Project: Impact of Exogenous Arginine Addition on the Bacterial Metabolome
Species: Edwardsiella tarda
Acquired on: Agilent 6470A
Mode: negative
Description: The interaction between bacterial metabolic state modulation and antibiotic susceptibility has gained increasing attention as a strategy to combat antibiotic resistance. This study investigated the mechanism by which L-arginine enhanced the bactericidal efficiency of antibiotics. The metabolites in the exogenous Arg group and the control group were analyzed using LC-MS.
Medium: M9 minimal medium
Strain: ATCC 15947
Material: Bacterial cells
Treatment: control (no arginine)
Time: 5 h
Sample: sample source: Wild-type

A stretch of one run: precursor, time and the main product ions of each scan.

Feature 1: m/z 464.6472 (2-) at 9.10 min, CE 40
+ (0-5%): 66.8070, 78.9578, 140.0104, 214.0478, 218.5196, 267.3022
++ (5-20%): 268.2361
++++ (50-100%): 267.2331

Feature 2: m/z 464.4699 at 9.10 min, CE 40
+ (0-5%): 78.9578, 140.0111, 196.0383, 214.0479, 217.9360, 268.2363
++++ (50-100%): 267.2332

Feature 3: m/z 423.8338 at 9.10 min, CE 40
+ (0-5%): 80.9623, 110.9841, 167.0105, 185.0201, 186.0247, 187.0260, 218.8412, 218.8682
++ (5-20%): 78.9578, 227.2011, 256.2263
++++ (50-100%): 253.2171, 254.2205, 255.2234

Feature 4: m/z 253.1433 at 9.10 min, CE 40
+++ (20-50%): 253.1417
++++ (50-100%): 218.0693

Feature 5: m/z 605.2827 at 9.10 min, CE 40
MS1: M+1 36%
+ (0-5%): 116.9261, 150.9784, 153.0154, 171.0049, 217.7523, 217.7937, 217.8251, 224.8753, 253.2158, 268.2365, 408.2240, 464.2785
++ (5-20%): 96.9686, 267.2325, 421.2359
+++ (20-50%): 407.2197
++++ (50-100%): 78.9578, 152.9948

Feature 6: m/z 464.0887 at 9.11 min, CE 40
+ (0-5%): 78.9578, 140.0108, 196.0378, 214.0479, 267.3016, 268.2362
++++ (50-100%): 267.2330

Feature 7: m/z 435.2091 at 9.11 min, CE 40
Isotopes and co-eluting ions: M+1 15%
+ (0-5%): 152.9932, 167.0092, 185.0197, 218.8874, 218.9139, 253.2154, 267.2636, 267.2808, 268.2352, 311.9722
++ (5-20%): 78.9578, 110.9840, 167.0867, 205.1592, 419.1787
++++ (50-100%): 267.2327, 435.2070

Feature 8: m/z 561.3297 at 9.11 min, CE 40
+ (0-5%): 96.9681, 116.9272, 150.9784, 153.9975, 253.1871, 254.2183, 267.2617, 408.2249, 450.2628
++ (5-20%): 217.8302, 268.2372, 293.0923, 307.0702, 407.2199
+++ (20-50%): 253.2169
++++ (50-100%): 78.9578, 152.9948, 267.2328

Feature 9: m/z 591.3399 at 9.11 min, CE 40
+ (0-5%): 96.9683, 153.9982, 217.8492, 218.8409, 218.8853, 254.2211, 281.2494, 323.1031, 407.2185, 547.2861
++ (5-20%): 217.8120, 218.8610, 253.2168, 268.2361
+++ (20-50%): 78.9578, 591.3428
++++ (50-100%): 152.9948, 267.2328

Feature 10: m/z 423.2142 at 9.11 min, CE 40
+ (0-5%): 80.9621, 110.9841, 167.0102, 185.0211, 186.0246, 187.0260, 218.8607, 255.2861, 256.2256
++ (5-20%): 78.9578, 227.2014
+++ (20-50%): 254.2205
++++ (50-100%): 253.2171, 255.2234

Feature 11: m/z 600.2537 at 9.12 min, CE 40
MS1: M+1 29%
+ (0-5%): 70.9472, 112.9849, 134.9717, 140.0108, 196.0373, 196.7779, 216.0894, 353.9284, 563.5927
++ (5-20%): 78.9578, 152.9951, 217.8437, 217.8703, 268.2368, 532.2621
+++ (20-50%): 464.2780
++++ (50-100%): 267.2327

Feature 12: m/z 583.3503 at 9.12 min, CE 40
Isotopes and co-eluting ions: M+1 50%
+ (0-5%): 96.9683, 174.9553, 217.8281, 217.8630, 218.8619, 218.8829, 267.3001, 268.2356, 333.1211, 421.2375, 540.3115, 555.3243
++ (5-20%): 78.9578, 152.9948, 583.3580
++++ (50-100%): 267.2329

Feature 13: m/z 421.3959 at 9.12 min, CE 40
+ (0-5%): 78.9578, 110.9839, 167.0106, 185.0211, 218.1513, 253.1519
++ (5-20%): 254.2204
++++ (50-100%): 253.2173

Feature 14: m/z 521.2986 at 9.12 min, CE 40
++ (5-20%): 110.9842, 112.9843, 115.9195, 116.9272, 180.8989, 194.9148, 210.9098, 256.2362, 268.2361
+++ (20-50%): 99.9245, 152.9947, 178.8834, 179.8915, 193.9069
++++ (50-100%): 78.9578, 196.8941, 267.2328, 521.3013

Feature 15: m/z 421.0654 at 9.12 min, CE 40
+ (0-5%): 78.9578, 110.9837, 167.0101, 185.0214, 218.8723, 253.2814, 254.2203
++++ (50-100%): 253.2173

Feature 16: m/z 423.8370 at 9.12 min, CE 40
+ (0-5%): 80.9622, 110.9840, 167.0105, 185.0219, 186.0243, 187.0255, 218.8897, 218.9168, 255.2872
++ (5-20%): 78.9578, 227.2014, 256.2260
+++ (20-50%): 254.2205
++++ (50-100%): 253.2171, 255.2234

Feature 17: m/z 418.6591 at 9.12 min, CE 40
++ (5-20%): 60.0639, 70.0701, 151.9762, 152.9955, 217.7754, 281.1194, 303.3369, 378.9861, 408.2276
++++ (50-100%): 217.7968

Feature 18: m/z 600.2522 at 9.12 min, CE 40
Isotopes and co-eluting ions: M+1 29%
+ (0-5%): 167.8047, 196.0382, 217.8343, 245.0810, 267.2655, 359.3125, 414.1604, 439.3072, 532.3430
++ (5-20%): 78.9577, 152.9946, 217.7722, 217.8080, 268.2357, 532.2646
+++ (20-50%): 464.2776
++++ (50-100%): 267.2328

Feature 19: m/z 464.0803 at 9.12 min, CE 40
+ (0-5%): 78.9577, 140.0107, 196.0370, 214.0475, 218.8761, 218.8962
++++ (50-100%): 267.2329

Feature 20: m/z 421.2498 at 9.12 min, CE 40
+ (0-5%): 78.9578, 110.9840, 167.0105, 185.0211, 253.2811
++ (5-20%): 254.2205
++++ (50-100%): 253.2173

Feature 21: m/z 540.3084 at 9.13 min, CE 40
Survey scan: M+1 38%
+ (0-5%): 60.0341, 96.9684, 171.0057, 218.0581, 219.1759, 267.3036, 268.2356, 272.0689, 290.0787
++ (5-20%): 78.9578, 152.9947, 421.2357
+++ (20-50%): 540.3093
++++ (50-100%): 267.2330

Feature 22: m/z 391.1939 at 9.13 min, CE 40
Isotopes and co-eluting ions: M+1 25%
+ (0-5%): 79.9563, 145.0284, 159.0433, 174.0679, 175.0354, 189.0178, 221.9992, 266.9859
++ (5-20%): 158.0362, 161.0234, 173.0235, 218.7547
++++ (50-100%): 174.0313, 391.1947

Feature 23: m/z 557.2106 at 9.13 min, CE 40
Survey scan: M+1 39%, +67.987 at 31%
+ (0-5%): 110.9838, 112.9699, 112.9839, 152.9947, 166.9425, 167.0099, 185.0213, 253.1866, 254.2208, 422.2389, 428.1003, 443.2143, 453.9187
++ (5-20%): 78.9577, 267.2321
+++ (20-50%): 421.2358, 489.2222
++++ (50-100%): 253.2170

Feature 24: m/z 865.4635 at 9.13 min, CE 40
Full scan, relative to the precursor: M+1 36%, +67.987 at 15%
+ (0-5%): 78.9577, 110.9840, 167.0107, 185.0210, 254.2203, 422.2410
++ (5-20%): 865.4597
+++ (20-50%): 421.2357
++++ (50-100%): 253.2171

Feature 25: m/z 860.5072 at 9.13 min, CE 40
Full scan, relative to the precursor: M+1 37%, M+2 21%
+ (0-5%): 96.9681, 117.0018, 157.0383, 196.0381, 217.9687, 253.2164, 268.2360, 464.3446
++ (5-20%): 255.2318, 395.2191, 452.2784
+++ (20-50%): 78.9578, 152.9948, 217.9433, 227.2014, 407.2220
++++ (50-100%): 267.2328, 464.2768

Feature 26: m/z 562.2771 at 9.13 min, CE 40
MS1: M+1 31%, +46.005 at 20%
+ (0-5%): 140.0106, 150.9801, 153.9978, 253.2477, 279.9440, 307.0701, 308.0544, 407.2206, 408.2244
++ (5-20%): 96.9686, 217.8748, 254.2207, 267.2327, 268.2364, 450.2619
+++ (20-50%): 253.2171
++++ (50-100%): 78.9578, 152.9948

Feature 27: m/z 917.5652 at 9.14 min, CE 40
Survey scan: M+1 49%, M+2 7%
+ (0-5%): 140.0105, 196.0377, 214.0486, 217.8406, 255.2009, 256.2365, 267.2077, 268.2365, 452.1736, 453.2813, 464.1993, 465.2810
++ (5-20%): 78.9579, 217.8656
++++ (50-100%): 255.2327, 267.2328, 452.2781, 464.2778

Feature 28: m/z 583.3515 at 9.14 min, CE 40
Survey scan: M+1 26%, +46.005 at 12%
+ (0-5%): 96.9677, 146.9594, 171.0052, 174.9551, 218.0715, 218.0982, 242.9428, 268.2364, 421.2381, 540.3093, 555.3272
++ (5-20%): 78.9578, 152.9948, 583.3589
++++ (50-100%): 267.2329

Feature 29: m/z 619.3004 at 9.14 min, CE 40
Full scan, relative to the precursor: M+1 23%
+ (0-5%): 150.9792, 152.9645, 153.0327, 153.9985, 167.0110, 171.0051, 421.3012, 422.2448, 505.1920
++ (5-20%): 96.9682, 267.2329
+++ (20-50%): 78.9578, 421.2358
++++ (50-100%): 152.9948

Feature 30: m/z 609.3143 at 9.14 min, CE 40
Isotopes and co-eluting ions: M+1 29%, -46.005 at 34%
+ (0-5%): 96.9684, 126.0181, 150.9787, 152.9561, 153.9988, 171.0047, 253.2172, 254.2216, 415.4424, 465.0038, 547.3191
++ (5-20%): 268.2360, 464.2806
+++ (20-50%): 267.2328, 421.2355, 609.3199
++++ (50-100%): 78.9578, 152.9947

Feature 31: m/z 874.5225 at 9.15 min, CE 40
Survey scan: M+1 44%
+ (0-5%): 78.9578, 110.9837, 140.0104, 185.0219, 214.0483, 218.8658, 218.8866, 253.2484, 254.2210, 255.3114, 256.2364, 422.2407, 453.2798
+++ (20-50%): 253.2171, 421.2357
++++ (50-100%): 255.2328, 452.2780

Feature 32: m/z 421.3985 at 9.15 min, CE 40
+ (0-5%): 78.9577, 110.9840, 167.0103, 185.0211, 218.1596, 253.2820
++ (5-20%): 254.2204
++++ (50-100%): 253.2174

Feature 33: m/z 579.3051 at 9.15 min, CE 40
+ (0-5%): 80.9623, 217.8527, 217.8889, 292.0583, 407.2182
++ (5-20%): 96.9683, 153.9982, 154.9989, 253.2172, 254.2202, 381.2037, 562.3062
+++ (20-50%): 268.2365, 269.2393, 517.3042
++++ (50-100%): 78.9578, 152.9948, 267.2328

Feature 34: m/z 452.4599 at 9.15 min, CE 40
+ (0-5%): 78.9578, 140.0108, 196.0373, 214.0479, 255.1677
++ (5-20%): 256.2361
++++ (50-100%): 255.2332

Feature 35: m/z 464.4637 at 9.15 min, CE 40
+ (0-5%): 140.0106, 196.0372, 214.0479, 267.1651
++ (5-20%): 78.9577, 268.2362
++++ (50-100%): 267.2330

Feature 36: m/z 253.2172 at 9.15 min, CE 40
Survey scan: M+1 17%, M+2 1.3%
+ (0-5%): 220.9374
++++ (50-100%): 253.2173

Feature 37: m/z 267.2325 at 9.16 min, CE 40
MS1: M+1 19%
+ (0-5%): 266.9862, 267.3041, 267.3179
++++ (50-100%): 267.2330

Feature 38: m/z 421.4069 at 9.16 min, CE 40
+ (0-5%): 78.9577, 110.9841, 185.0212, 218.1669, 253.1537
++ (5-20%): 254.2203
++++ (50-100%): 253.2173

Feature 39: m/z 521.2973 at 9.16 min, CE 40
++ (5-20%): 110.9839, 115.9195, 116.9271, 180.8989, 194.9149
+++ (20-50%): 99.9246, 112.9844, 152.9948, 178.8833, 179.8914, 193.9068, 255.2327, 521.2960
++++ (50-100%): 78.9578, 196.8941, 256.2361, 267.2327, 453.2814

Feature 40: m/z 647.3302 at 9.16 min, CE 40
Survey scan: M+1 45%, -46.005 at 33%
+ (0-5%): 152.9043, 171.0047, 194.9149, 224.8843, 249.9558, 268.2347, 326.0088, 490.2935, 603.3454
++ (5-20%): 96.9686, 208.9292, 233.9620, 351.9896
+++ (20-50%): 267.2328, 307.9986, 421.2364
++++ (50-100%): 78.9578, 152.9947

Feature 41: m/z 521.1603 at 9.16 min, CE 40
++ (5-20%): 99.9245, 110.9838, 112.9844, 115.9195, 116.9273, 152.9948, 179.8913, 180.8993, 194.9149
+++ (20-50%): 178.8834, 193.9070, 196.8941, 255.2326, 267.2328, 453.2811
++++ (50-100%): 78.9578, 256.2362, 521.1616

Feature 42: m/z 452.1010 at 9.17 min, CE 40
+ (0-5%): 78.9579, 140.0109, 196.0388, 214.0481, 217.9745, 255.1689, 256.2359
++++ (50-100%): 255.2330

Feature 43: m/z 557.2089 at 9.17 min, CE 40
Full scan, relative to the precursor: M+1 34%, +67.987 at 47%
+ (0-5%): 90.9478, 110.9840, 112.9844, 167.0103, 185.0216, 251.1378, 253.1863, 253.2479, 254.2209, 446.1367, 489.2947
++ (5-20%): 78.9578, 152.9944, 267.2319
+++ (20-50%): 421.2356, 489.2216
++++ (50-100%): 253.2170

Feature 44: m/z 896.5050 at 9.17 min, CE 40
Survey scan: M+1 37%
+ (0-5%): 110.9839, 140.0111, 152.9950, 185.0211, 214.0484, 253.1859, 253.2485, 254.2206, 255.2011, 256.2356, 422.2437, 453.2848
++ (5-20%): 78.9577, 896.5031
+++ (20-50%): 421.2354, 452.2778
++++ (50-100%): 253.2171, 255.2327

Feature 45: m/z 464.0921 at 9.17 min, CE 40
+ (0-5%): 140.0107, 196.0374, 214.0480, 267.3023, 268.2366
++ (5-20%): 78.9578
++++ (50-100%): 267.2332

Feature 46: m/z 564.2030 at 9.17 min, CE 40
+ (0-5%): 96.9685, 115.9195, 141.9589, 178.8830, 179.8912, 196.8944, 217.9509, 255.2327, 268.2363, 296.0902, 464.2780, 520.2686
++ (5-20%): 227.2014, 253.2168, 564.2054
+++ (20-50%): 78.9578, 152.9948
++++ (50-100%): 267.2329

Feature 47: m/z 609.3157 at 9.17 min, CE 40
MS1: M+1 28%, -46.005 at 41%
+ (0-5%): 59.9621, 152.9623, 153.9983, 171.0055, 200.1293, 217.8023, 223.8483, 253.2186, 338.9630, 464.2779
++ (5-20%): 96.9682, 217.7527, 267.2326, 268.2366
+++ (20-50%): 421.2358, 609.3192
++++ (50-100%): 78.9578, 152.9947

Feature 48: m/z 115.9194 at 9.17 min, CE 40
+ (0-5%): 100.9246
+++ (20-50%): 99.9246
++++ (50-100%): 115.9196

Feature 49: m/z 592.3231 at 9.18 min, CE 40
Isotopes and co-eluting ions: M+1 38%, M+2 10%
+ (0-5%): 96.9683, 150.9790, 153.0317, 153.9985, 171.0051, 217.8180, 218.8733, 218.8947, 253.2160, 281.2484, 282.2517, 560.2669
++ (5-20%): 268.2364, 324.0847
+++ (20-50%): 78.9578, 267.2327
++++ (50-100%): 152.9949, 592.3290

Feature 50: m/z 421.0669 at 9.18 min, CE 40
+ (0-5%): 78.9578, 110.9841, 167.0102, 185.0210, 218.0028, 253.2817, 254.2207
++++ (50-100%): 253.2174

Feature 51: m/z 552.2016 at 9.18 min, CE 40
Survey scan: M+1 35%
++ (5-20%): 99.9246, 115.9192, 141.9594, 178.8836, 180.8996, 235.9181, 267.2336, 268.2354, 516.1844, 534.1976
+++ (20-50%): 179.8912, 196.8938, 218.0016, 227.2013, 255.2330
++++ (50-100%): 78.9578, 152.9948, 552.2064

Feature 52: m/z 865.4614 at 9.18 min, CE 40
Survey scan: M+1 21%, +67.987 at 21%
+ (0-5%): 110.9842, 167.0101, 185.0205, 218.8322, 218.8519, 218.8748, 253.2478, 254.2207, 697.4306
++ (5-20%): 78.9577, 865.4600
+++ (20-50%): 421.2355
++++ (50-100%): 253.2169

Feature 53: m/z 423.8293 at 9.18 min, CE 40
+ (0-5%): 80.9622, 110.9838, 167.0111, 185.0209, 186.0250, 187.0264, 219.1676, 255.1606
++ (5-20%): 78.9577, 227.2010, 256.2263
++++ (50-100%): 253.2171, 254.2205, 255.2234

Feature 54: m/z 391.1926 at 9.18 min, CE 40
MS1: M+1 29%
+ (0-5%): 107.1111, 137.9958, 147.8188, 159.0445, 219.1409, 219.1834, 221.9984, 224.8631, 255.2338, 266.9868, 338.1031
++ (5-20%): 158.0362, 161.0232, 173.0229
++++ (50-100%): 174.0313, 391.1946

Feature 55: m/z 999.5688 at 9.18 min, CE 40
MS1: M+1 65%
+ (0-5%): 164.9648, 353.0346, 419.2802, 500.8428
++ (5-20%): 217.7805, 253.2173, 268.2373, 577.4244, 578.3229
+++ (20-50%): 78.9578, 217.8069
++++ (50-100%): 152.9947, 267.2328, 577.3263

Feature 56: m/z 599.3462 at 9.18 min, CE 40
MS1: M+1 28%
+ (0-5%): 96.9685, 218.8925, 227.2004, 331.1059, 464.2778, 532.2668
++ (5-20%): 78.9578, 152.9948, 268.2362
+++ (20-50%): 599.3467
++++ (50-100%): 267.2330

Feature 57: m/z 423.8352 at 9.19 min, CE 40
+ (0-5%): 80.9621, 110.9841, 112.9882, 185.0207, 187.0252, 218.8379, 228.2041
++ (5-20%): 78.9578, 227.2011, 256.2263
++++ (50-100%): 253.2171, 254.2205, 255.2234

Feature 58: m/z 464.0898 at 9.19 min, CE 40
+ (0-5%): 140.0107, 214.0477, 267.1625, 268.2363
++ (5-20%): 78.9578, 196.0372
++++ (50-100%): 267.2332

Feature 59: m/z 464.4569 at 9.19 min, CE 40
+ (0-5%): 140.0107, 152.9946, 214.0479, 267.1652, 268.2361
++ (5-20%): 78.9578, 196.0373
++++ (50-100%): 267.2332

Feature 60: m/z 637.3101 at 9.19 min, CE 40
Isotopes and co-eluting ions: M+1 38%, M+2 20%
+ (0-5%): 98.0664, 120.0578, 150.9789, 153.0154, 171.0051, 217.7616, 268.2353, 369.1543, 405.1240, 464.2789, 593.3248
++ (5-20%): 96.9683, 217.7870, 421.2353, 575.3083
+++ (20-50%): 78.9578, 267.2325
++++ (50-100%): 152.9948

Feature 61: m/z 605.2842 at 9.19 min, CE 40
+ (0-5%): 100.9324, 115.9198, 130.9427, 153.9983, 171.0051, 253.2171, 253.2955, 268.2369, 281.2489, 408.2241, 561.3024
++ (5-20%): 96.9682, 267.2327, 421.2350, 605.2869
+++ (20-50%): 407.2200
++++ (50-100%): 78.9578, 152.9948

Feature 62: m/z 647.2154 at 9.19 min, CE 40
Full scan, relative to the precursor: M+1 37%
+ (0-5%): 152.9032, 171.0055, 224.8896, 250.9646, 268.2368, 277.9897, 490.2924
++ (5-20%): 96.9683, 194.9150, 208.9304, 233.9619, 326.0098
+++ (20-50%): 267.2330, 351.9884, 421.2355
++++ (50-100%): 78.9578, 152.9948, 307.9987

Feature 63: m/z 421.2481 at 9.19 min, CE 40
+ (0-5%): 78.9578, 110.9840, 167.0105, 185.0212, 218.8690, 253.1551, 254.2204
++++ (50-100%): 253.2174

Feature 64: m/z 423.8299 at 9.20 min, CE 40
+ (0-5%): 110.9842, 112.9883, 167.0108, 185.0213, 186.0249, 187.0258, 218.8999, 255.2866
++ (5-20%): 78.9578, 227.2012, 256.2267
+++ (20-50%): 254.2205
++++ (50-100%): 253.2171, 255.2234

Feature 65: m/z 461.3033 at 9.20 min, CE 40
++ (5-20%): 82.9553, 101.1267, 194.0820, 395.2722
+++ (20-50%): 78.9577, 96.9686, 217.7611
++++ (50-100%): 217.7882

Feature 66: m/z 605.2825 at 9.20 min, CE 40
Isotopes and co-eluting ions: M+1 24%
+ (0-5%): 115.9196, 130.9435, 150.9789, 152.9746, 153.9979, 171.0059, 217.8055, 253.2168, 268.2364, 281.2489, 561.3071
++ (5-20%): 96.9683, 217.7665, 267.2332, 421.2366
+++ (20-50%): 407.2200
++++ (50-100%): 78.9578, 152.9948

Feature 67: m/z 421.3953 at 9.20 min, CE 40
+ (0-5%): 78.9578, 110.9840, 167.0104, 185.0213, 253.1541
++ (5-20%): 254.2204
++++ (50-100%): 253.2175

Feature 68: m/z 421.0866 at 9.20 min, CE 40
+ (0-5%): 78.9578, 110.9841, 167.0106, 185.0213, 218.9004, 254.2206
++++ (50-100%): 253.2173

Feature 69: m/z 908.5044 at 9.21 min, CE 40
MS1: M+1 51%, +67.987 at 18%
+ (0-5%): 110.9841, 140.0106, 152.9948, 167.0108, 185.0217, 214.0482, 253.2814, 254.2209, 268.2364, 465.2791, 563.2404
++ (5-20%): 78.9578, 196.0373, 908.5046
+++ (20-50%): 421.2355
++++ (50-100%): 253.2170, 267.2328, 464.2776

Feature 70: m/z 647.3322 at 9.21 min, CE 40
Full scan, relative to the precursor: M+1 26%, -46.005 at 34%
+ (0-5%): 150.9788, 152.9036, 171.0055, 194.9148, 250.9657, 268.2367
++ (5-20%): 96.9685, 208.9299, 233.9623, 326.0099, 490.2949, 647.3298
+++ (20-50%): 267.2327, 307.9990, 351.9888, 421.2350
++++ (50-100%): 78.9578, 152.9948

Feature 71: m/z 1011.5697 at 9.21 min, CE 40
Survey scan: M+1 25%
+ (0-5%): 121.9991, 140.0109, 196.0367, 217.9732, 345.7373, 935.0627
++ (5-20%): 96.9683, 217.9992, 546.2830, 560.3006
+++ (20-50%): 253.2169, 267.2331, 1011.5737
++++ (50-100%): 78.9578, 152.9948

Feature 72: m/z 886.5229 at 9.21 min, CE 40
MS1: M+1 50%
+ (0-5%): 110.9842, 116.0671, 140.0108, 152.9952, 185.0215, 214.0481, 253.2485, 254.2200, 268.2357, 421.3005, 465.2803
++ (5-20%): 78.9578, 196.0373
+++ (20-50%): 421.2356
++++ (50-100%): 253.2170, 267.2328, 464.2777

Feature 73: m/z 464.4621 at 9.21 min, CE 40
+ (0-5%): 140.0105, 152.9947, 214.0478, 267.1648
++ (5-20%): 78.9578, 196.0373, 268.2362
++++ (50-100%): 267.2331

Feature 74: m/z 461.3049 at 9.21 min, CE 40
++ (5-20%): 136.8529, 140.0115, 194.0824, 267.2338, 272.0687, 273.1099, 440.9920
+++ (20-50%): 96.9683
++++ (50-100%): 78.9578, 218.1639
